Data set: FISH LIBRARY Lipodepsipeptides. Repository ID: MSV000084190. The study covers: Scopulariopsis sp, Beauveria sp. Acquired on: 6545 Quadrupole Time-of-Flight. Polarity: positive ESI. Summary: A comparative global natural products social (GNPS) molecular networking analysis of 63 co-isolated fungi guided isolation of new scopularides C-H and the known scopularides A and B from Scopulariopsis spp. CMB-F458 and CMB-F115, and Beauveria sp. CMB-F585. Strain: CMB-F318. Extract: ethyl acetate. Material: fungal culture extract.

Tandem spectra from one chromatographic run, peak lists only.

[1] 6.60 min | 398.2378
85.996 [71]; 295.185 [43]; 313.240 [17]; 358.190 [69]; 382.217 [100]

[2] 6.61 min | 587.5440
67.055 [3]; 71.085 [6]; 187.113 [3]; 565.901 [6]; 566.362 [4]; 587.548 [100]

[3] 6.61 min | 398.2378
89.059 [1]; 311.177 [4]; 313.172 [7]; 343.275 [14]; 398.240 [100]

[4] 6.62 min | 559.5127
109.099 [3]; 125.131 [4]; 337.172 [4]; 348.273 [3]; 470.306 [4]; 513.378 [4];
515.243 [6]; 515.326 [8]; 516.325 [5]; 518.356 [3]; 536.348 [1]; 543.467 [5];
559.515 [100]

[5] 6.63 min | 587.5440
138.062 [2]; 227.026 [5]; 406.343 [1]; 544.362 [5]; 573.837 [1]; 587.549 [100]

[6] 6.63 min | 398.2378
67.012 [10]; 241.170 [3]; 313.176 [3]; 357.182 [8]; 398.240 [100]

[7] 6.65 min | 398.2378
86.000 [41]; 91.058 [33]; 129.987 [100]; 157.133 [15]; 216.761 [6]; 313.165 [52];
382.196 [15]; 396.110 [5]

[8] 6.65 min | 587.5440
252.156 [2]; 320.044 [1]; 371.251 [3]; 445.098 [2]; 565.368 [3]; 565.888 [3];
570.485 [1]; 571.452 [3]; 587.549 [100]

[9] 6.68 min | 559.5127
73.028 [11]; 87.041 [20]; 134.937 [8]; 182.981 [2]; 206.191 [6]; 226.119 [13];
280.992 [8]; 427.280 [3]; 457.266 [3]; 470.987 [2]; 472.408 [7]; 515.309 [26];
516.082 [1]; 516.326 [20]; 541.757 [1]; 542.451 [5]; 559.512 [100]

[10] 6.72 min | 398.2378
85.998 [23]; 103.016 [16]; 137.016 [9]; 173.082 [4]; 283.277 [10]; 354.227 [10];
382.196 [17]; 383.224 [9]; 385.212 [11]; 398.242 [100]

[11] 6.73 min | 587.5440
87.045 [4]; 90.978 [2]; 149.132 [3]; 195.060 [4]; 203.185 [1]; 381.143 [5];
565.416 [3]; 587.543 [100]

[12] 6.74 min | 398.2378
215.167 [7]; 229.180 [13]; 316.138 [7]; 340.162 [2]; 344.237 [6]; 344.314 [9];
398.240 [100]

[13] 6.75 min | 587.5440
59.047 [11]; 81.029 [9]; 85.994 [7]; 162.999 [3]; 216.171 [6]; 531.403 [10];
565.878 [8]; 569.488 [1]; 573.088 [4]; 584.275 [1]; 587.544 [100]

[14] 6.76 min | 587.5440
91.050 [3]; 129.988 [5]; 145.097 [2]; 211.030 [5]; 255.158 [8]; 400.250 [9];
541.307 [2]; 571.499 [1]; 584.417 [2]; 587.546 [100]

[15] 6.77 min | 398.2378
147.101 [10]; 182.150 [7]; 195.996 [1]; 207.057 [14]; 245.181 [4]; 315.156 [12];
353.239 [6]; 382.209 [5]; 383.200 [2]; 384.213 [8]; 398.240 [100]

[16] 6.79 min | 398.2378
82.894 [7]; 88.086 [4]; 91.057 [9]; 98.067 [3]; 129.990 [6]; 148.078 [3];
253.133 [5]; 353.228 [16]; 354.240 [6]; 383.145 [2]; 383.223 [2]; 398.238 [100]

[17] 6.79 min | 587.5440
64.977 [6]; 98.032 [1]; 101.055 [3]; 220.870 [2]; 313.756 [2]; 408.357 [5];
423.383 [3]; 539.359 [2]; 587.546 [100]

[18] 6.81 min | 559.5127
95.086 [7]; 225.103 [8]; 227.119 [4]; 260.141 [2]; 290.167 [3]; 310.259 [4];
399.238 [6]; 428.267 [7]; 457.297 [2]; 458.303 [5]; 460.136 [3]; 466.171 [6];
469.310 [10]; 473.289 [10]; 513.368 [5]; 515.316 [16]; 515.351 [9]; 515.741 [2];
516.193 [1]; 542.452 [2]; 556.253 [4]; 559.511 [100]

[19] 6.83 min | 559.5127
209.116 [2]; 226.116 [3]; 253.128 [3]; 261.241 [7]; 302.248 [3]; 400.247 [1];
457.283 [8]; 505.502 [1]; 515.311 [16]; 516.319 [6]; 517.317 [3]; 543.569 [2];
556.318 [3]; 556.431 [1]; 557.950 [2]; 559.514 [100]

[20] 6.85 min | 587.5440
95.084 [5]; 257.127 [5]; 306.281 [2]; 315.094 [5]; 461.350 [3]; 474.085 [5];
499.179 [2]; 529.240 [3]; 537.868 [4]; 565.384 [8]; 567.208 [5]; 571.492 [3];
572.536 [2]; 587.547 [100]

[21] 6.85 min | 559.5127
90.975 [5]; 120.970 [1]; 266.842 [3]; 282.200 [1]; 457.267 [3]; 469.310 [3];
488.875 [7]; 513.606 [1]; 515.320 [8]; 516.318 [10]; 559.514 [100]

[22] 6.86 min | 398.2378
71.082 [8]; 244.213 [3]; 313.171 [7]; 353.223 [10]; 354.228 [7]; 383.224 [6];
384.216 [5]; 398.243 [100]

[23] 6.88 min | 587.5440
57.035 [6]; 107.965 [6]; 289.156 [5]; 486.317 [4]; 543.357 [1]; 549.101 [5];
565.378 [10]; 584.503 [1]; 585.718 [3]; 585.841 [3]; 587.549 [100]

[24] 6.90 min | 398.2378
69.068 [3]; 90.975 [19]; 129.985 [11]; 268.148 [3]; 313.170 [6]; 352.250 [2];
382.201 [6]; 398.239 [100]

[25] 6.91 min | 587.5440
59.049 [3]; 107.968 [3]; 233.039 [3]; 274.006 [2]; 417.244 [8]; 432.357 [4];
518.985 [2]; 587.545 [100]

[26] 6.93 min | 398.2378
67.055 [8]; 73.029 [11]; 91.051 [4]; 119.057 [10]; 353.226 [10]; 357.333 [9];
382.203 [14]; 398.240 [100]

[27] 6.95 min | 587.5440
117.091 [1]; 269.984 [1]; 477.173 [2]; 530.484 [4]; 570.508 [9]; 584.649 [2];
587.540 [100]

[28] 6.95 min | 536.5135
71.085 [16]; 90.976 [13]; 129.988 [4]; 132.883 [6]; 148.115 [3]; 197.969 [11];
228.171 [3]; 242.183 [11]; 248.244 [4]; 282.275 [31]; 284.278 [6]; 299.311 [4];
312.149 [7]; 326.951 [5]; 462.656 [2]; 473.268 [2]; 536.511 [100]

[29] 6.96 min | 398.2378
80.021 [7]; 85.995 [9]; 90.978 [6]; 183.090 [2]; 237.970 [2]; 283.255 [8];
382.206 [16]; 398.238 [100]

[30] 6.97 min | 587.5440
60.080 [5]; 324.263 [1]; 400.165 [1]; 515.243 [5]; 536.349 [4]; 565.384 [2];
584.293 [2]; 585.606 [5]; 585.681 [1]; 587.547 [100]

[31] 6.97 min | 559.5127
67.017 [6]; 73.026 [5]; 110.036 [4]; 223.134 [4]; 233.124 [2]; 239.112 [5];
282.290 [4]; 471.350 [3]; 472.274 [1]; 515.316 [19]; 517.085 [4]; 557.094 [3];
557.273 [1]; 559.518 [100]

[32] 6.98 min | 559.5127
64.976 [9]; 128.045 [9]; 128.071 [6]; 174.012 [15]; 222.975 [11]; 268.721 [3];
281.292 [5]; 289.132 [3]; 339.152 [7]; 341.158 [2]; 417.096 [1]; 457.271 [7];
468.463 [11]; 469.340 [9]; 485.790 [1]; 515.325 [24]; 515.817 [2]; 516.330 [5];
556.450 [4]; 559.516 [100]

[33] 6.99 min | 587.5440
64.975 [8]; 163.004 [10]; 254.048 [2]; 325.372 [6]; 416.122 [8]; 543.371 [6];
550.464 [2]; 572.544 [7]; 587.551 [100]

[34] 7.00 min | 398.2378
85.995 [8]; 89.062 [2]; 90.974 [5]; 129.987 [11]; 311.188 [9]; 313.167 [4];
328.122 [2]; 341.203 [4]; 396.040 [3]; 398.239 [100]

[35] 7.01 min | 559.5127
59.048 [10]; 64.975 [2]; 90.974 [7]; 145.978 [2]; 153.054 [5]; 215.093 [3];
223.167 [6]; 269.212 [2]; 310.320 [4]; 399.226 [2]; 432.366 [3]; 457.289 [8];
469.329 [3]; 491.467 [10]; 493.170 [5]; 513.375 [4]; 515.318 [37]; 516.329 [7];
516.877 [4]; 517.333 [4]; 557.346 [3]; 559.517 [100]

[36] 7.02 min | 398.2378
73.033 [25]; 85.997 [6]; 356.689 [3]; 382.214 [21]; 383.210 [8]; 398.243 [100]

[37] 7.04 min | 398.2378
85.996 [7]; 91.925 [4]; 382.208 [4]; 398.239 [100]

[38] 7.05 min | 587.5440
151.970 [5]; 154.079 [4]; 175.956 [10]; 230.985 [3]; 333.352 [1]; 344.320 [3];
514.168 [4]; 561.238 [2]; 572.541 [1]; 587.549 [100]

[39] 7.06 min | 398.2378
90.977 [14]; 129.067 [6]; 217.192 [4]; 296.182 [4]; 353.232 [5]; 398.240 [100]

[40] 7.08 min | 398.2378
73.031 [14]; 129.982 [4]; 214.161 [15]; 398.240 [100]

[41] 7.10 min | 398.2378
50.015 [2]; 69.068 [6]; 85.997 [13]; 134.848 [4]; 216.185 [6]; 244.202 [4];
312.180 [5]; 314.179 [9]; 340.178 [3]; 398.239 [100]

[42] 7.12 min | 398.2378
90.976 [5]; 212.138 [6]; 241.122 [3]; 353.227 [5]; 398.241 [100]

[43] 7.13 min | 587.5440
58.037 [10]; 81.029 [14]; 101.059 [7]; 121.062 [8]; 181.919 [4]; 264.270 [6];
329.191 [19]; 463.211 [12]; 509.303 [8]; 543.354 [4]; 559.070 [4]; 570.501 [9];
584.333 [5]; 587.545 [100]

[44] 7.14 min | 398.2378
109.060 [3]; 232.081 [6]; 234.817 [3]; 313.918 [1]; 315.169 [3]; 353.226 [5];
382.208 [10]; 398.243 [100]

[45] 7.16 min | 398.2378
84.989 [26]; 85.995 [9]; 90.977 [13]; 233.806 [2]; 313.172 [7]; 328.203 [13];
382.202 [6]; 383.216 [4]; 398.240 [100]

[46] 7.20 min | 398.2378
57.070 [19]; 85.997 [16]; 205.028 [5]; 354.235 [9]; 398.242 [100]

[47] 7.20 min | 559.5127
89.048 [3]; 149.119 [3]; 195.849 [3]; 284.234 [8]; 289.272 [4]; 387.229 [8];
400.252 [8]; 415.241 [2]; 457.278 [2]; 458.277 [6]; 515.321 [15]; 516.318 [13];
517.208 [2]; 517.633 [3]; 543.250 [7]; 559.516 [100]

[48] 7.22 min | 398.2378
90.982 [8]; 188.142 [16]; 242.187 [22]; 306.100 [18]; 382.209 [9]; 396.096 [3];
398.239 [100]

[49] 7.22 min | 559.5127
67.012 [4]; 121.098 [18]; 156.981 [10]; 162.995 [9]; 177.986 [6]; 209.122 [5];
243.161 [4]; 281.295 [3]; 305.709 [3]; 457.279 [4]; 458.680 [5]; 469.309 [13];
473.265 [3]; 490.438 [11]; 514.356 [5]; 515.314 [25]; 516.304 [8]; 516.327 [10];
557.177 [6]; 557.687 [3]; 557.885 [4]; 559.511 [100]

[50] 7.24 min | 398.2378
85.995 [7]; 91.056 [7]; 167.081 [9]; 311.184 [5]; 383.213 [4]; 398.240 [100]

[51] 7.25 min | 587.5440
59.047 [4]; 264.165 [2]; 514.151 [2]; 567.372 [1]; 569.598 [3]; 574.522 [3];
587.543 [100]

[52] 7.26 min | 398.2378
67.013 [6]; 73.029 [3]; 369.096 [2]; 382.202 [2]; 398.240 [100]

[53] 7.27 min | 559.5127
58.067 [7]; 87.041 [6]; 168.072 [5]; 253.800 [1]; 281.283 [4]; 297.189 [6];
300.296 [2]; 361.210 [7]; 411.282 [3]; 457.267 [3]; 490.350 [1]; 513.353 [1];
515.311 [19]; 516.320 [5]; 517.326 [4]; 542.460 [3]; 544.491 [2]; 556.277 [1];
559.517 [100]

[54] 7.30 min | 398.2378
59.987 [5]; 71.087 [19]; 85.994 [16]; 133.097 [10]; 163.005 [8]; 333.116 [4];
355.255 [6]; 383.357 [5]; 398.238 [100]

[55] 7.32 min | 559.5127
107.963 [10]; 138.971 [6]; 181.172 [3]; 183.061 [10]; 222.980 [4]; 341.191 [1];
411.269 [3]; 457.273 [9]; 462.290 [4]; 469.325 [5]; 474.271 [6]; 515.313 [19];
515.770 [2]; 559.515 [100]

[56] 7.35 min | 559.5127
57.067 [10]; 67.055 [10]; 68.997 [4]; 81.028 [4]; 120.906 [2]; 123.075 [13];
127.042 [7]; 218.186 [4]; 220.123 [2]; 251.074 [3]; 281.294 [3]; 281.845 [1];
350.275 [3]; 391.318 [3]; 415.226 [2]; 435.398 [2]; 469.316 [3]; 474.426 [2];
515.318 [15]; 515.401 [2]; 557.519 [3]; 559.515 [100]

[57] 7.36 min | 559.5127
64.975 [3]; 82.064 [3]; 87.043 [5]; 88.046 [4]; 139.075 [2]; 173.127 [2];
183.061 [5]; 357.260 [4]; 418.344 [4]; 457.275 [5]; 458.287 [6]; 465.422 [3];
471.317 [1]; 478.062 [1]; 513.394 [5]; 515.314 [10]; 515.337 [11]; 516.319 [10];
544.478 [10]; 559.513 [100]

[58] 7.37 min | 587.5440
67.014 [5]; 129.985 [5]; 179.097 [2]; 218.187 [3]; 245.213 [3]; 292.230 [9];
473.135 [2]; 559.052 [3]; 568.805 [3]; 587.542 [100]

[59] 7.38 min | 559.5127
137.952 [20]; 183.058 [13]; 207.863 [5]; 236.980 [6]; 285.130 [6]; 322.248 [1];
395.222 [2]; 420.357 [2]; 423.156 [9]; 457.281 [13]; 459.191 [4]; 469.307 [4];
515.313 [20]; 515.329 [15]; 515.359 [6]; 516.352 [7]; 518.307 [1]; 559.513 [100]

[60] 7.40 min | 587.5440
129.992 [4]; 140.069 [2]; 213.836 [8]; 237.161 [7]; 417.328 [3]; 433.372 [3];
572.523 [1]; 587.547 [100]

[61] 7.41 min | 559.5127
167.070 [22]; 184.063 [5]; 212.073 [7]; 219.954 [10]; 286.130 [8]; 457.274 [8];
457.407 [4]; 473.272 [7]; 515.320 [12]; 516.067 [2]; 516.334 [3]; 553.231 [1];
557.631 [1]; 557.868 [1]; 559.516 [100]

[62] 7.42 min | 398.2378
90.090 [4]; 182.021 [2]; 218.094 [2]; 269.128 [3]; 326.277 [2]; 348.725 [3];
383.198 [3]; 398.240 [100]

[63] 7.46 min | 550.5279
73.026 [10]; 85.104 [12]; 170.085 [12]; 190.162 [6]; 198.125 [1]; 298.211 [2];
370.358 [1]; 399.238 [7]; 465.435 [2]; 505.410 [2]; 523.369 [1]; 534.526 [2];
550.536 [100]
